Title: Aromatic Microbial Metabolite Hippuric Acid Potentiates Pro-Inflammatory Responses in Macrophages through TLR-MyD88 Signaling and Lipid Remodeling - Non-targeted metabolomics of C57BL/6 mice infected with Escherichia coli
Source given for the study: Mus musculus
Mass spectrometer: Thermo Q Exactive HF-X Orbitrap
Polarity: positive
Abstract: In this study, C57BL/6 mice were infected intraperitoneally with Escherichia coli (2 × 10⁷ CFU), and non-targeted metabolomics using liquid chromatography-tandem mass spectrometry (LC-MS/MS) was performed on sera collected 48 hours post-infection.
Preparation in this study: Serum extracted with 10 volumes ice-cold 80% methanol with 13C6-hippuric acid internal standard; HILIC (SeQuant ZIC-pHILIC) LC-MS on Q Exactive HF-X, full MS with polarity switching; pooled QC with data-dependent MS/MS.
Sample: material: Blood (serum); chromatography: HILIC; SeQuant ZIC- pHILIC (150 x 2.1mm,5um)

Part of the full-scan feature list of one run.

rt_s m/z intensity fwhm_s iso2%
166 110.0506 8.7e5 4 -
166 261.1215 5.9e5 15 -
166 147.0557 5.3e5 27 -
166 262.1443 3.5e5 97 -
166 306.1817 2.9e5 15 -
166 193.1593 2.6e5 28 -
166 244.1338 2.2e5 21 -
166 371.3162 1.9e5 198 -
166 205.1592 1.8e5 176 -
166 378.0719 1.8e5 10 -
166 279.2324 1.7e5 30 -
166 276.1448 1.6e5 40 -
166 429.0895 1.6e5 70 -
166 59.7840 1.4e5 20 -
166 264.1600 1.3e5 29 -
168 50.5444 2.8e6 4 -
168 208.0681 1.8e6 6 -
168 228.1236 1.3e6 4 -
168 313.1762 7.7e5 242 -
168 300.2026 6.9e5 42 -
168 424.2182 6.0e5 4 -
168 146.1179 4.1e5 6 -
168 260.1286 3.2e5 20 -
168 171.0656 2.9e5 13 -
168 225.1239 2.8e5 10 -
168 310.1783 2.6e5 6 -
168 98.0716 2.6e5 12 -
168 136.1125 2.4e5 26 -
168 126.0917 2.2e5 28 -
168 343.2962 2.1e5 15 -
168 177.1126 2.1e5 200 -
168 555.3651 1.9e5 36 -
168 98.0968 1.5e5 48 -
168 278.2483 1.5e5 15 -
168 88.1124 1.4e5 65 -
168 304.1761 1.4e5 26 -
168 187.1334 1.2e5 36 -
169 152.0710 3.2e6 4 -
169 101.0696 3.0e6 4 -
169 50.5447 2.2e6 6 -
